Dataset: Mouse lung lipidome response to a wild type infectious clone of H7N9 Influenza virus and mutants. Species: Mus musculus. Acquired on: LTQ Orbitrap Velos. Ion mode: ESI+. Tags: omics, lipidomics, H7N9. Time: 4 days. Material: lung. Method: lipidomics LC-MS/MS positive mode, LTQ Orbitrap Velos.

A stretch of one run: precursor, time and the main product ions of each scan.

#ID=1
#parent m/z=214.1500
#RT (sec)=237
# Product m/z | abundance [%]
88.0566 | 10.9
95.1109 | 10.0
102.0792 | 7.4
111.1134 | 5.1
113.0456 | 9.4
125.1389 | 4.8
127.1250 | 6.6
143.0928 | 100.0
151.1628 | 8.2
153.0925 | 11.2
155.1434 | 7.5
157.9874 | 82.3
178.0990 | 10.5
182.1487 | 35.6
185.1333 | 7.1
186.1904 | 14.6
196.0688 | 82.7
197.0533 | 73.6

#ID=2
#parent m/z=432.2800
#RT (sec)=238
# Product m/z | abundance [%]
208.9048 | 3.7
210.9635 | 3.1
319.0500 | 6.2
320.9269 | 28.1
321.9965 | 6.9
322.9058 | 21.2
343.1331 | 3.1
343.9302 | 3.4
351.1828 | 8.2
369.2383 | 4.8
372.3401 | 2.3
374.2829 | 3.0
386.3059 | 3.3
387.2674 | 8.1
397.2229 | 2.7
400.2842 | 3.2
414.2697 | 16.8
415.2787 | 100.0

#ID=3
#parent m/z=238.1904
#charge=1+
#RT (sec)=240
# Product m/z | abundance [%]
156.1486 | 5.4
167.1396 | 14.1
169.0455 | 33.4
179.1688 | 5.0
181.0915 | 76.6
182.1336 | 6.6
183.1499 | 100.0
193.1450 | 21.0
194.1718 | 14.3
195.0768 | 8.4
196.1288 | 20.0
197.1176 | 9.9
203.0919 | 4.0
206.9138 | 4.3
209.1859 | 4.2
210.1920 | 5.7
220.1447 | 71.9
221.0699 | 14.0

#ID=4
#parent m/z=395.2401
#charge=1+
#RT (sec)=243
# Product m/z | abundance [%]
116.0782 | 2.0
185.1082 | 100.0
187.0727 | 14.9
199.1187 | 9.3
218.1191 | 2.6
230.1565 | 19.5
242.2015 | 7.4
244.1683 | 10.7
249.1015 | 39.5
251.2440 | 5.2
256.1938 | 13.6
263.1314 | 56.6
264.0808 | 2.1
285.2943 | 4.4
320.2287 | 12.3
363.3405 | 3.9
377.3193 | 5.9

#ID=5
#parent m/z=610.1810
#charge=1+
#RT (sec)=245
# Product m/z | abundance [%]
149.0442 | 17.3
221.0834 | 27.1
222.0833 | 13.4
239.0939 | 11.8
240.0942 | 7.8
281.0497 | 13.1
282.0494 | 12.0
285.0082 | 30.0
286.0077 | 22.6
299.0605 | 16.1
300.0605 | 13.0
355.0683 | 65.1
356.0685 | 100.0
401.9836 | 10.4
416.0343 | 10.6
418.9958 | 5.3
419.9927 | 8.1
426.3269 | 5.4

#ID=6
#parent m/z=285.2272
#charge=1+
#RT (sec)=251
# Product m/z | abundance [%]
99.0912 | 3.8
116.0702 | 34.1
117.0733 | 15.6
130.0856 | 7.7
131.0889 | 6.5
143.1535 | 4.5
144.1570 | 4.5
185.1274 | 5.9
186.1309 | 8.4
187.1429 | 3.4
188.1460 | 3.4
201.1586 | 52.5
202.1622 | 100.0
214.1533 | 2.7
215.1570 | 3.2
229.1716 | 3.5
285.2272 | 27.0

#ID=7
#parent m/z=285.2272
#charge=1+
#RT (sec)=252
# Product m/z | abundance [%]
143.1127 | 17.0
144.1223 | 18.2
185.0855 | 61.5
186.0695 | 100.0
186.7799 | 5.2
198.1057 | 3.1
201.1330 | 14.3
202.1135 | 8.7
228.1126 | 4.8
229.1283 | 14.3
243.1504 | 3.4

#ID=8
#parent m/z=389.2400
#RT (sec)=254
# Product m/z | abundance [%]
185.0988 | 8.6
199.0995 | 18.9
211.0156 | 2.7
243.1203 | 12.8
279.2825 | 2.1
288.1236 | 100.0
289.2842 | 2.7
314.1964 | 5.7
325.3097 | 2.0
344.1725 | 3.4
357.2749 | 11.2
371.2602 | 6.5
372.2406 | 2.7

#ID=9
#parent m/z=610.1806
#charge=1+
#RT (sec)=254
# Product m/z | abundance [%]
149.0442 | 45.3
167.0547 | 10.2
184.0728 | 4.0
221.0834 | 54.0
225.0419 | 8.3
239.0939 | 24.1
266.9975 | 10.5
281.0500 | 32.0
285.0085 | 100.0
299.0606 | 42.4
326.9639 | 3.9
344.9750 | 13.5
355.0685 | 86.7
359.0285 | 3.9
400.9831 | 26.2
415.0348 | 8.8
418.9934 | 14.9
425.3254 | 4.6

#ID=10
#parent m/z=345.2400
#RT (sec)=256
# Product m/z | abundance [%]
116.0702 | 58.6
117.0735 | 33.0
118.0743 | 18.6
159.1125 | 2.4
160.1161 | 2.0
161.1157 | 2.1
185.1276 | 16.5
187.1441 | 2.3
199.1438 | 10.3
200.1464 | 5.4
201.1591 | 78.7
202.1624 | 100.0
203.1646 | 99.5
345.2388 | 83.9

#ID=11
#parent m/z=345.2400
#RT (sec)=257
# Product m/z | abundance [%]
116.0765 | 2.5
117.0555 | 2.9
185.1431 | 5.8
199.0548 | 12.0
200.0864 | 12.4
201.1034 | 77.4
202.1042 | 90.5
203.0787 | 100.0
213.0536 | 2.7
270.1936 | 3.7
327.2048 | 6.2

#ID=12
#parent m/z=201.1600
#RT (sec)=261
# Product m/z | abundance [%]
114.1278 | 2.7
116.0700 | 100.0
127.0574 | 3.0
129.9424 | 3.9
141.1017 | 3.1
144.9423 | 2.4
155.0903 | 2.6
156.1702 | 7.4
156.9165 | 2.6
159.9158 | 96.8
165.1339 | 6.5
173.0011 | 4.9
177.8968 | 3.8
183.1144 | 22.2
184.0860 | 8.7

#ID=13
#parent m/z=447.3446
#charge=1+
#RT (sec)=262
# Product m/z | abundance [%]
99.0878 | 12.2
141.1061 | 55.2
149.0781 | 4.6
289.1331 | 100.0
307.1513 | 26.9
311.2791 | 2.6
330.0524 | 4.1
343.0108 | 3.5
360.1922 | 2.9
383.1885 | 4.4
384.2259 | 3.2
393.3345 | 2.6
402.2921 | 5.0
411.2851 | 7.1
415.3732 | 5.8
429.3705 | 25.6
430.1337 | 10.7
431.0854 | 61.8

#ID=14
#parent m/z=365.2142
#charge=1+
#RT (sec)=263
# Product m/z | abundance [%]
99.0917 | 5.0
174.0585 | 100.0
185.1363 | 7.3
199.1426 | 8.2
219.2356 | 7.0
232.8374 | 5.3
252.1125 | 4.7
264.2045 | 7.2
267.2305 | 6.0
278.2740 | 5.0
291.3419 | 6.1
294.2589 | 4.6
305.0832 | 4.9
323.1239 | 4.2
329.1232 | 9.7
333.1119 | 30.9
337.3375 | 6.5
347.2375 | 74.6

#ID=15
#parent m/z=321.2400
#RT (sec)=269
# Product m/z | abundance [%]
116.0703 | 19.2
117.0735 | 11.8
118.0742 | 5.2
187.1434 | 85.2
188.1470 | 87.1
189.1489 | 100.0
321.2390 | 72.2

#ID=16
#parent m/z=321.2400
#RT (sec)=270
# Product m/z | abundance [%]
187.0710 | 55.1
188.0612 | 78.7
189.0825 | 100.0
276.0943 | 2.5
285.2672 | 3.1
286.1271 | 2.1
289.2335 | 5.5
303.2188 | 23.2
304.0224 | 3.6

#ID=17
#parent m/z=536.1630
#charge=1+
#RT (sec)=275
# Product m/z | abundance [%]
147.0650 | 3.3
149.0442 | 59.2
167.0546 | 11.9
221.0833 | 11.0
223.0625 | 10.3
225.0416 | 4.4
239.0936 | 5.5
281.0499 | 76.9
299.0605 | 100.0
326.9637 | 4.8
341.0161 | 8.5
344.9748 | 24.0
355.0682 | 2.3
359.0268 | 15.7
415.0347 | 48.5
503.1043 | 2.6

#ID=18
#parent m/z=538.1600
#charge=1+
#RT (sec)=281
# Product m/z | abundance [%]
149.0442 | 100.0
150.0425 | 9.9
151.0408 | 27.5
167.0548 | 22.7
225.0432 | 9.0
281.0498 | 60.5
282.0507 | 28.8
283.0468 | 71.4
299.0603 | 74.5
300.0607 | 34.9
301.0577 | 99.7
328.9599 | 8.9
343.0128 | 11.0
344.9731 | 19.7
345.9738 | 9.5
346.9721 | 40.8
361.0249 | 16.1
417.0335 | 27.7

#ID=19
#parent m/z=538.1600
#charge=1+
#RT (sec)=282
# Product m/z | abundance [%]
281.0837 | 8.6
282.0140 | 3.5
283.0049 | 12.6
417.1441 | 2.1
505.0609 | 42.8
520.0876 | 9.5
521.0953 | 100.0
521.7586 | 3.8

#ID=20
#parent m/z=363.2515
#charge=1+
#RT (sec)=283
# Product m/z | abundance [%]
99.1345 | 46.9
137.0835 | 3.3
148.9979 | 22.1
247.0668 | 100.0
265.2402 | 19.5
269.1940 | 2.9
271.2686 | 3.1
284.1863 | 4.2
288.2855 | 4.2
303.1676 | 9.5
305.0785 | 2.8
307.1875 | 3.1
317.2188 | 4.0
319.1709 | 8.6
327.2486 | 3.1
331.3597 | 12.3
345.3314 | 78.4
346.3100 | 10.9

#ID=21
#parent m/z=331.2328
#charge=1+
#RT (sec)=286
# Product m/z | abundance [%]
185.0915 | 100.0
187.0865 | 8.9
199.0872 | 20.5
252.9526 | 3.9
256.1757 | 10.9
313.1932 | 3.3

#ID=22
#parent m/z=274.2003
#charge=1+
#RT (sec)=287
# Product m/z | abundance [%]
116.0704 | 2.5
128.0702 | 3.9
173.1277 | 7.2
185.1276 | 4.0
186.1312 | 4.9
187.1434 | 2.5
201.0158 | 14.9
203.0315 | 100.0
214.0837 | 8.7
231.0628 | 4.9

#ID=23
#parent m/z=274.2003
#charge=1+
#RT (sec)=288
# Product m/z | abundance [%]
173.0907 | 4.0
185.1136 | 10.8
186.0339 | 13.2
197.0297 | 2.3
202.9731 | 100.0
211.0404 | 5.5
214.0337 | 2.3
229.1767 | 17.4
231.0824 | 7.0
239.2187 | 2.1
256.1210 | 5.7
257.1281 | 15.3

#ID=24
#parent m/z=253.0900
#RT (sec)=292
# Product m/z | abundance [%]
99.0551 | 4.6
133.1070 | 4.1
151.0434 | 3.5
165.0642 | 3.5
169.0595 | 6.4
175.0468 | 5.1
189.1678 | 4.2
192.9601 | 3.3
194.9972 | 14.7
196.9301 | 10.3
207.2468 | 10.6
211.0536 | 6.3
217.1459 | 13.9
221.1310 | 5.6
225.1588 | 5.4
226.1973 | 8.3
235.1726 | 100.0
236.0413 | 6.3

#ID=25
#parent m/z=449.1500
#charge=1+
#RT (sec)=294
# Product m/z | abundance [%]
112.9678 | 2.5
122.1179 | 2.4
147.1156 | 4.1
168.1851 | 2.6
173.0968 | 2.2
177.9952 | 2.1
250.8850 | 2.4
260.9910 | 23.9
274.9758 | 2.2
337.0222 | 63.1
346.1524 | 2.4
370.8068 | 2.6
372.7506 | 2.3
393.0846 | 100.0
438.8465 | 2.2
449.1470 | 23.4

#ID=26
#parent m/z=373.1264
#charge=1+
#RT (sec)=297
# Product m/z | abundance [%]
187.1792 | 16.2
217.1317 | 7.0
227.2467 | 8.7
241.1917 | 13.0
268.2766 | 6.2
285.2101 | 7.4
309.3868 | 11.6
310.2762 | 17.7
313.2302 | 6.4
317.1634 | 12.9
328.2442 | 37.5
329.1855 | 7.3
337.1119 | 9.6
341.3167 | 9.5
343.0420 | 6.0
355.0928 | 100.0
356.3574 | 14.1
357.1091 | 27.4

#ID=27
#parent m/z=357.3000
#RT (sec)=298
# Product m/z | abundance [%]
113.1205 | 11.1
115.0457 | 50.0
133.0244 | 18.6
185.1570 | 19.4
227.1567 | 18.9
245.1085 | 100.0
273.3286 | 8.2
278.1460 | 4.9
294.1359 | 5.7
297.2025 | 6.3
299.1881 | 4.5
311.3165 | 7.4
312.2570 | 21.1
313.1529 | 5.9
325.2214 | 14.9
339.1750 | 38.0
340.1713 | 13.4
343.1978 | 12.0

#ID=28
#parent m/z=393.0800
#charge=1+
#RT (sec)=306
# Product m/z | abundance [%]
149.1190 | 2.3
151.1372 | 2.5
155.0309 | 15.3
239.2217 | 5.8
261.2424 | 4.3
271.1463 | 2.1
280.2207 | 3.6
281.2903 | 2.2
300.0630 | 2.8
335.2396 | 3.4
337.0092 | 100.0
338.1108 | 4.4
348.2430 | 4.4
357.3402 | 2.8
361.2742 | 7.5
374.4188 | 3.4
375.2533 | 15.2

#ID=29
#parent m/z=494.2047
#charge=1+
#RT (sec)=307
# Product m/z | abundance [%]
185.1447 | 12.6
261.0488 | 24.9
297.1493 | 8.7
371.2960 | 9.8
402.2308 | 8.4
413.2403 | 23.3
423.3497 | 18.6
431.2496 | 35.1
434.1102 | 8.7
448.7235 | 25.2
449.3456 | 100.0
450.2941 | 11.4
458.3359 | 11.6
462.2714 | 12.5
464.2552 | 8.7
467.3080 | 11.0
476.0976 | 48.8
477.1832 | 19.2

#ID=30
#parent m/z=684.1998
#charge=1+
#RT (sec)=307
# Product m/z | abundance [%]
149.0440 | 55.3
167.0541 | 12.0
207.0301 | 3.4
221.0832 | 37.8
223.0625 | 8.0
225.0417 | 39.9
239.0939 | 20.5
266.9964 | 6.6
281.0507 | 13.4
285.0080 | 40.8
299.0602 | 17.8
324.9855 | 7.9
341.0161 | 71.0
355.0685 | 28.9
359.0268 | 100.0
400.9830 | 16.1
418.9949 | 9.1
429.0900 | 4.7

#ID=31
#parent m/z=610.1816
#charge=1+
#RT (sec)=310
# Product m/z | abundance [%]
149.0442 | 17.3
167.0547 | 3.5
221.0834 | 28.5
225.0424 | 2.4
239.0939 | 14.8
266.9973 | 3.9
281.0500 | 14.6
285.0087 | 31.4
299.0605 | 20.6
344.9746 | 4.4
355.0686 | 100.0
400.9831 | 11.0
415.0357 | 10.0
418.9947 | 6.3
425.3245 | 10.3

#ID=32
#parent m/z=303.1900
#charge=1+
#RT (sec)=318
# Product m/z | abundance [%]
171.0544 | 23.7
187.0950 | 26.0
243.1071 | 3.2
259.1157 | 3.0
271.1411 | 3.2
285.1392 | 100.0
286.1028 | 7.7

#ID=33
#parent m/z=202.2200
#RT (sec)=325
# Product m/z | abundance [%]
109.0559 | 11.9
113.0683 | 9.3
120.1037 | 4.5
140.0861 | 4.3
142.1812 | 100.0
143.0267 | 2.1
156.1403 | 3.2
157.0454 | 6.3
160.0262 | 2.8
161.0160 | 34.7
162.1358 | 4.4
174.0692 | 3.2
184.2137 | 31.9
185.1104 | 94.3

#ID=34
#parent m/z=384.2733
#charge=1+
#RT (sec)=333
# Product m/z | abundance [%]
85.0405 | 26.2
103.0833 | 21.3
121.1563 | 19.3
145.0957 | 13.8
163.1297 | 100.0
175.2115 | 13.9
177.1915 | 13.0
181.1390 | 17.9
187.1830 | 32.5
205.2318 | 21.0
223.2485 | 9.0
307.3125 | 23.0
325.1943 | 49.0
337.2935 | 24.7
339.2136 | 32.6
352.3433 | 11.1
366.2323 | 38.1
367.3078 | 10.2

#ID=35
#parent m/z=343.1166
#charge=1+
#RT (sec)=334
# Product m/z | abundance [%]
119.0334 | 4.1
199.1667 | 14.4
201.1061 | 100.0
201.9545 | 2.8
231.1799 | 6.8
240.2167 | 7.5
243.2244 | 10.1
268.3088 | 2.7
283.0776 | 4.6
297.1276 | 5.3
298.2566 | 12.3
301.2133 | 5.3
307.2059 | 3.3
311.2497 | 3.9
324.3383 | 2.9
325.2601 | 14.3
326.1851 | 5.6
343.1142 | 25.3

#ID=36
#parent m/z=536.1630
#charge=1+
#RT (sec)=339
# Product m/z | abundance [%]
147.0648 | 3.3
149.0442 | 60.4
167.0546 | 13.6
221.0832 | 12.6
223.0623 | 10.5
225.0414 | 3.7
239.0934 | 6.0
281.0499 | 79.4
299.0604 | 100.0
326.9649 | 6.6
341.0164 | 10.0
344.9746 | 23.9
359.0269 | 17.7
415.0348 | 47.9
476.8712 | 2.3
503.1042 | 2.0

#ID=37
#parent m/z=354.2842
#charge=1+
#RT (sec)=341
# Product m/z | abundance [%]
103.0053 | 100.0
175.0358 | 70.2
238.2367 | 2.4
266.0819 | 12.8
267.0033 | 3.2
296.1747 | 2.4
301.2423 | 3.4
309.2138 | 11.3
319.1815 | 6.0
336.2504 | 14.9
337.1693 | 35.7

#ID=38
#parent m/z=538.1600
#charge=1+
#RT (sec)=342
# Product m/z | abundance [%]
149.0441 | 100.0
150.0440 | 9.9
151.0410 | 29.4
167.0543 | 21.3
221.0840 | 15.3
281.0498 | 60.2
282.0504 | 30.4
283.0474 | 59.6
299.0601 | 76.3
300.0605 | 34.6
301.0575 | 86.1
343.0139 | 11.8
344.9733 | 21.7
345.9758 | 13.0
346.9728 | 41.2
361.0244 | 13.3
417.0327 | 25.8
419.8506 | 14.6

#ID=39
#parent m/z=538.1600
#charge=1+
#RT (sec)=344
# Product m/z | abundance [%]
281.0318 | 6.8
282.1113 | 5.0
283.0515 | 12.0
505.1053 | 44.5
520.4426 | 11.5
521.1724 | 100.0
522.1555 | 2.2

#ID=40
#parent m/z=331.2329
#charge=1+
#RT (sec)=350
# Product m/z | abundance [%]
185.1100 | 100.0
187.1210 | 10.0
199.1104 | 18.1
253.0266 | 16.1
255.0371 | 7.1
256.1870 | 13.1
271.2621 | 4.8
313.2414 | 7.7

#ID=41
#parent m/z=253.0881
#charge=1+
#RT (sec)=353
# Product m/z | abundance [%]
97.1304 | 5.4
123.0390 | 7.9
127.0593 | 4.2
137.0686 | 4.1
147.0301 | 4.0
151.1046 | 6.0
155.0551 | 5.9
174.9764 | 4.2
179.1336 | 6.0
193.1205 | 11.9
195.0008 | 21.2
197.0822 | 9.5
207.1589 | 20.6
210.9240 | 19.7
212.0701 | 4.3
217.1016 | 25.9
221.2283 | 6.4
235.1479 | 100.0

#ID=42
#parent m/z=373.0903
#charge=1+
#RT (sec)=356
# Product m/z | abundance [%]
187.0407 | 42.3
259.1657 | 8.0
260.2427 | 5.7
263.1664 | 9.7
283.2819 | 9.7
297.3008 | 7.8
309.2754 | 14.3
310.2675 | 10.0
314.9700 | 7.6
327.1504 | 37.0
328.2809 | 25.0
331.0155 | 8.9
337.1350 | 7.3
341.2274 | 8.7
355.1590 | 100.0
356.1791 | 10.8
357.1877 | 10.6
359.2098 | 26.1

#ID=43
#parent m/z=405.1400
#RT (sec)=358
# Product m/z | abundance [%]
343.1119 | 0.6
344.1146 | 0.7
356.0839 | 0.9
357.0849 | 0.8
373.0909 | 1.2
374.0943 | 11.1
375.0963 | 12.4
388.1139 | 0.5
389.1176 | 13.7
390.1202 | 16.2
405.1434 | 100.0

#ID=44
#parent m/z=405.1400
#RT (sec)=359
# Product m/z | abundance [%]
185.1603 | 4.1
210.2586 | 2.9
241.0510 | 3.0
267.1673 | 3.6
289.0755 | 3.2
319.2608 | 3.3
328.8322 | 7.0
341.8560 | 4.1
345.3614 | 6.1
360.2772 | 7.1
363.1437 | 3.5
373.2720 | 8.7
374.1987 | 4.5
387.3263 | 20.6
388.2544 | 9.3
389.2350 | 100.0
390.2255 | 13.2
391.1266 | 2.5

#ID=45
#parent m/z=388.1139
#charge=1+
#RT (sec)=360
# Product m/z | abundance [%]
163.0869 | 3.4
325.1980 | 5.4
342.0923 | 40.6
343.1254 | 17.1
355.0954 | 5.2
359.1456 | 2.9
369.3165 | 3.2
370.1813 | 7.1
371.2653 | 5.5
373.0826 | 100.0
374.1790 | 3.6

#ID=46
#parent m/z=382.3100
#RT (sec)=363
# Product m/z | abundance [%]
87.1114 | 5.6
103.0322 | 100.0
175.1425 | 54.1
185.1676 | 7.2
194.0999 | 4.8
293.2688 | 4.8
313.3073 | 4.5
319.2458 | 8.9
323.3148 | 8.3
336.3502 | 18.0
337.2404 | 71.5
346.3630 | 13.7
347.3588 | 13.0
350.2917 | 6.3
354.3761 | 7.3
364.2560 | 71.9
365.3102 | 24.6
382.3108 | 5.7

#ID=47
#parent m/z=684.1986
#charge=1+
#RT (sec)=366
# Product m/z | abundance [%]
149.0441 | 26.8
167.0540 | 4.2
221.0831 | 33.7
223.0620 | 5.5
225.0418 | 28.5
239.0939 | 13.5
266.9966 | 3.0
281.0497 | 11.3
285.0081 | 16.1
299.0605 | 14.2
341.0163 | 63.9
355.0680 | 56.7
359.0268 | 100.0
400.9817 | 5.4
415.0380 | 3.2
418.9927 | 6.8
429.0871 | 31.8
475.0020 | 5.5

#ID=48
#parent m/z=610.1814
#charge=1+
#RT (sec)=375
# Product m/z | abundance [%]
149.0442 | 15.4
167.0545 | 3.8
221.0832 | 26.2
239.0936 | 12.2
266.9976 | 3.8
281.0500 | 14.4
285.0084 | 29.8
299.0603 | 21.1
344.9754 | 4.6
355.0684 | 100.0
400.9832 | 11.3
415.0353 | 9.5
418.9933 | 7.5
425.3242 | 10.8

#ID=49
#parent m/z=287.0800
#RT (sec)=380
# Product m/z | abundance [%]
137.1279 | 4.7
177.0456 | 100.0
185.1589 | 21.2
187.1320 | 15.5
199.2393 | 6.1
203.2512 | 3.7
215.2610 | 4.2
227.0638 | 13.3
229.1522 | 6.1
230.1347 | 5.1
231.1817 | 12.3
241.2535 | 5.3
242.2089 | 5.4
245.2452 | 8.4
255.2830 | 7.8
259.2684 | 3.5
269.2625 | 44.7
270.2210 | 31.8

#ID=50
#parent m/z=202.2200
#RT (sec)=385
# Product m/z | abundance [%]
96.0311 | 2.0
113.0547 | 7.3
126.0711 | 2.7
142.1193 | 100.0
142.8400 | 5.4
159.0081 | 2.3
160.0149 | 19.6
161.0385 | 30.4
162.0222 | 5.7
170.0499 | 8.1
184.1202 | 21.7
185.1714 | 64.3

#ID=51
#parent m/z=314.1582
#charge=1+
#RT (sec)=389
# Product m/z | abundance [%]
92.1278 | 3.0
133.0768 | 2.2
205.0371 | 5.6
206.1102 | 7.2
225.1206 | 47.9
242.2185 | 2.5
250.2682 | 2.3
251.3132 | 4.0
254.1287 | 10.2
269.2924 | 28.5
270.3254 | 3.4
271.2577 | 2.7
272.3423 | 4.0
278.2854 | 2.7
279.2466 | 5.1
282.3017 | 5.5
296.2566 | 30.8
297.1298 | 100.0

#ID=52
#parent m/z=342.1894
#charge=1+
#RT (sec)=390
# Product m/z | abundance [%]
85.1099 | 8.7
187.1778 | 5.0
241.2084 | 5.6
254.1894 | 7.3
264.1497 | 5.2
265.8812 | 8.3
273.2659 | 6.1
279.1948 | 8.4
282.3065 | 16.3
283.1923 | 52.5
297.2504 | 100.0
297.9095 | 10.9
300.0368 | 5.9
307.2719 | 11.9
310.2409 | 8.8
323.2088 | 5.2
324.2143 | 37.7
325.2078 | 54.5

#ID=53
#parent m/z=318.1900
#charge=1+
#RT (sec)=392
# Product m/z | abundance [%]
112.9925 | 14.9
255.1642 | 3.7
273.0920 | 4.6
300.1414 | 10.3
301.0757 | 100.0

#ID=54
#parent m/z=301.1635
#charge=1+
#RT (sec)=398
# Product m/z | abundance [%]
109.1010 | 5.0
119.0844 | 3.0
131.0841 | 3.6
133.0996 | 4.2
141.1273 | 3.2
155.1189 | 3.9
185.1264 | 7.5
187.1125 | 3.7
187.1434 | 3.7
199.1448 | 4.7
230.0504 | 4.0
240.2309 | 100.0
251.0313 | 11.1
265.1956 | 3.9
283.0726 | 4.9
283.2036 | 7.7
286.0408 | 4.3
299.1065 | 8.7

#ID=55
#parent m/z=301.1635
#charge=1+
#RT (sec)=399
# Product m/z | abundance [%]
141.0718 | 7.2
163.2052 | 5.3
169.0658 | 5.4
185.2010 | 9.1
187.2150 | 6.6
199.1807 | 6.5
217.1275 | 6.9
240.3012 | 100.0
241.2640 | 7.4
251.1389 | 5.9
255.3192 | 14.4
256.2305 | 13.5
259.1490 | 9.3
265.2864 | 16.0
269.2117 | 9.8
283.2075 | 91.1
284.2319 | 24.4
284.9821 | 9.3

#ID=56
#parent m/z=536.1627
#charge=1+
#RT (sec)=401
# Product m/z | abundance [%]
104.1067 | 2.3
147.0649 | 3.3
149.0441 | 54.5
167.0546 | 11.5
184.0723 | 4.9
221.0831 | 10.8
223.0624 | 11.0
225.0420 | 3.9
239.0935 | 5.3
281.0499 | 72.8
299.0604 | 100.0
326.9641 | 5.2
341.0161 | 10.4
344.9747 | 23.1
355.0682 | 2.0
359.0271 | 15.2
415.0347 | 43.7
503.1044 | 2.6

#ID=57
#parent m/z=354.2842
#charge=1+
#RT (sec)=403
# Product m/z | abundance [%]
103.0433 | 100.0
175.0364 | 75.7
285.1810 | 20.4
291.2108 | 2.1
309.1528 | 5.2
319.2426 | 2.5
336.3116 | 13.3
337.2034 | 37.8

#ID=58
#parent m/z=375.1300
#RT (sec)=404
# Product m/z | abundance [%]
313.1009 | 1.9
326.0729 | 2.2
343.0799 | 2.5
344.0830 | 26.3
345.0852 | 8.1
358.1048 | 2.1
359.1064 | 47.3
360.1091 | 16.8
375.1323 | 100.0

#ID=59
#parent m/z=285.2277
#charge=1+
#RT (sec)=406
# Product m/z | abundance [%]
143.0748 | 13.8
185.0570 | 100.0
192.9989 | 2.4
197.1057 | 2.6
201.0929 | 2.5
225.0619 | 3.3
228.1448 | 9.2
239.2138 | 2.2
242.1420 | 2.1
243.1850 | 2.6
267.0846 | 14.6

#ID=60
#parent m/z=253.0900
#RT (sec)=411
# Product m/z | abundance [%]
109.1384 | 3.0
123.0447 | 4.1
151.0278 | 2.4
165.0374 | 7.1
175.1288 | 4.8
177.1548 | 5.5
179.0524 | 2.6
183.0440 | 5.5
193.0935 | 7.8
195.0710 | 21.2
197.0993 | 5.3
207.1351 | 16.2
209.0491 | 4.9
210.9625 | 29.8
211.7744 | 3.0
217.1038 | 17.0
225.1390 | 6.8
235.1572 | 100.0

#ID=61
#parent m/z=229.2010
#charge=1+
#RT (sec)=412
# Product m/z | abundance [%]
103.1274 | 11.7
111.0553 | 6.4
117.0818 | 8.1
130.0837 | 8.8
135.0814 | 5.3
153.1829 | 6.3
155.1077 | 25.2
157.1715 | 5.2
165.1421 | 5.9
168.2167 | 5.7
171.2130 | 14.5
172.2012 | 12.5
173.0478 | 20.6
183.1925 | 13.6
193.1631 | 12.4
197.1480 | 13.2
201.1836 | 14.4
211.1276 | 100.0

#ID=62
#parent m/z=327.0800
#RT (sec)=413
# Product m/z | abundance [%]
98.9839 | 37.8
174.9913 | 13.9
213.1634 | 0.9
233.0335 | 1.3
250.9997 | 2.2
267.2103 | 0.8
309.2201 | 2.1
327.0769 | 100.0

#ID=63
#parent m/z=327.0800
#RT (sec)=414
# Product m/z | abundance [%]
174.9376 | 14.3
181.1197 | 2.1
187.1539 | 2.4
227.1373 | 5.4
250.9151 | 100.0
253.1827 | 3.6
267.1418 | 8.2
271.1038 | 2.7
281.2729 | 2.9
282.2053 | 2.2
285.1930 | 3.7
291.1768 | 9.9
309.1467 | 30.5

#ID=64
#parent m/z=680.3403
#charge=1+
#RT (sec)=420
# Product m/z | abundance [%]
186.0495 | 2.3
187.0273 | 12.0
216.0873 | 45.7
217.1667 | 3.6
341.3540 | 8.1
495.3763 | 22.1
537.5334 | 2.1
548.2398 | 100.0
549.3305 | 15.8
564.4165 | 3.7
609.3378 | 7.0
617.4272 | 2.0
635.5372 | 4.1
644.0777 | 2.5
644.9185 | 2.3
648.3571 | 9.4
662.4750 | 52.6
663.4508 | 4.1

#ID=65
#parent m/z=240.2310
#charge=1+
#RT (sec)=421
# Product m/z | abundance [%]
112.1163 | 5.3
139.1412 | 5.7
158.0567 | 8.0
164.1443 | 5.9
176.2150 | 8.4
177.1669 | 6.3
179.1926 | 5.2
181.0902 | 22.4
182.0993 | 18.6
183.1710 | 7.1
194.1818 | 14.6
195.1503 | 84.0
196.2136 | 11.5
198.0717 | 10.8
199.0044 | 21.2
204.2467 | 6.5
222.1163 | 100.0
223.1945 | 45.5

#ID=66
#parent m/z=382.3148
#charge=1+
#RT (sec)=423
# Product m/z | abundance [%]
103.0425 | 100.0
156.9374 | 3.0
175.0555 | 48.9
199.0808 | 5.3
218.1597 | 3.3
223.1555 | 4.8
283.2527 | 3.5
301.2198 | 4.1
319.2566 | 7.7
322.2365 | 17.5
324.1384 | 9.8
337.1454 | 41.5
339.0394 | 4.7
346.0211 | 3.6
347.2067 | 6.6
364.1950 | 55.4
365.2011 | 21.5
366.0315 | 3.1

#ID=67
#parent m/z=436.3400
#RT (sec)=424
# Product m/z | abundance [%]
98.9838 | 82.8
100.1117 | 100.0
128.0592 | 10.6
144.9848 | 10.8
149.0232 | 30.7
183.0415 | 29.5
210.9486 | 18.1
229.0014 | 63.8
230.0018 | 20.1
231.2116 | 11.9
361.9431 | 12.4
392.2545 | 40.6

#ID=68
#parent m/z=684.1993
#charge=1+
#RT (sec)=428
# Product m/z | abundance [%]
149.0441 | 32.8
167.0541 | 7.5
221.0831 | 34.7
223.0615 | 4.5
225.0416 | 29.5
239.0938 | 17.1
281.0494 | 13.8
285.0078 | 17.2
299.0597 | 17.5
341.0161 | 61.2
342.9928 | 3.1
355.0680 | 67.5
359.0266 | 100.0
400.9833 | 10.4
415.0308 | 3.2
418.9929 | 8.9
429.0864 | 36.4
475.0020 | 3.7

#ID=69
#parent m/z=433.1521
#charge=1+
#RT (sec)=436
# Product m/z | abundance [%]
147.0862 | 2.6
159.0469 | 2.5
215.1363 | 9.7
223.0336 | 8.0
244.9857 | 11.2
271.2151 | 4.1
279.1172 | 32.5
321.0295 | 46.6
322.8527 | 6.3
335.1736 | 26.9
377.1005 | 100.0
378.1161 | 2.2
387.2167 | 36.4
388.2231 | 43.2
415.3698 | 3.5

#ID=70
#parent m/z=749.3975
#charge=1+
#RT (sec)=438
# Product m/z | abundance [%]
185.0438 | 37.0
187.1366 | 4.0
199.0966 | 5.1
230.2444 | 4.2
244.2250 | 3.7
256.1866 | 6.8
520.2053 | 3.7
564.4674 | 3.7
565.2946 | 11.5
603.3316 | 67.7
605.3074 | 24.0
609.3681 | 6.4
617.3304 | 100.0
674.3826 | 38.2
692.4457 | 14.0
706.5027 | 9.4
717.4175 | 6.7
731.4822 | 5.3

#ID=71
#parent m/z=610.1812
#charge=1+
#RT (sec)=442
# Product m/z | abundance [%]
149.0442 | 14.7
167.0547 | 2.7
221.0833 | 25.9
239.0938 | 12.6
266.9980 | 3.4
281.0501 | 13.2
285.0085 | 27.7
299.0606 | 17.3
344.9753 | 4.3
355.0684 | 100.0
400.9833 | 11.7
415.0349 | 9.6
418.9933 | 7.0
425.3252 | 9.6
489.0501 | 2.1

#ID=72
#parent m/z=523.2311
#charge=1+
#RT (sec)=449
# Product m/z | abundance [%]
184.0000 | 12.3
341.3039 | 10.0
383.1656 | 24.4
391.2860 | 10.2
407.2824 | 10.0
425.3770 | 15.4
439.3095 | 10.7
440.3364 | 13.9
449.3570 | 10.3
463.2130 | 37.6
465.2484 | 59.7
477.3092 | 19.7
478.3241 | 10.7
487.4011 | 14.2
491.4186 | 18.5
504.4123 | 39.5
505.3184 | 100.0
506.3918 | 20.0

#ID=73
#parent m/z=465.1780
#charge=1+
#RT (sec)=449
# Product m/z | abundance [%]
117.0095 | 5.6
175.0148 | 3.6
181.0251 | 4.6
231.0777 | 2.9
255.1684 | 4.7
275.0665 | 3.0
283.1061 | 2.2
313.1186 | 4.4
321.0277 | 6.4
331.1290 | 100.0
347.0789 | 2.5
369.1803 | 13.5
377.0895 | 43.1
387.1914 | 52.2
409.1133 | 12.9
433.1517 | 88.3
447.1674 | 3.3
465.1821 | 14.7

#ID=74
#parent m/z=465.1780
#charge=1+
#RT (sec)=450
# Product m/z | abundance [%]
255.1118 | 2.3
331.2183 | 2.5
377.0628 | 3.3
387.1498 | 55.9
388.1382 | 2.2
408.1198 | 4.8
409.0738 | 33.3
433.1576 | 100.0
446.3491 | 4.1
447.3277 | 9.9
448.1349 | 10.1
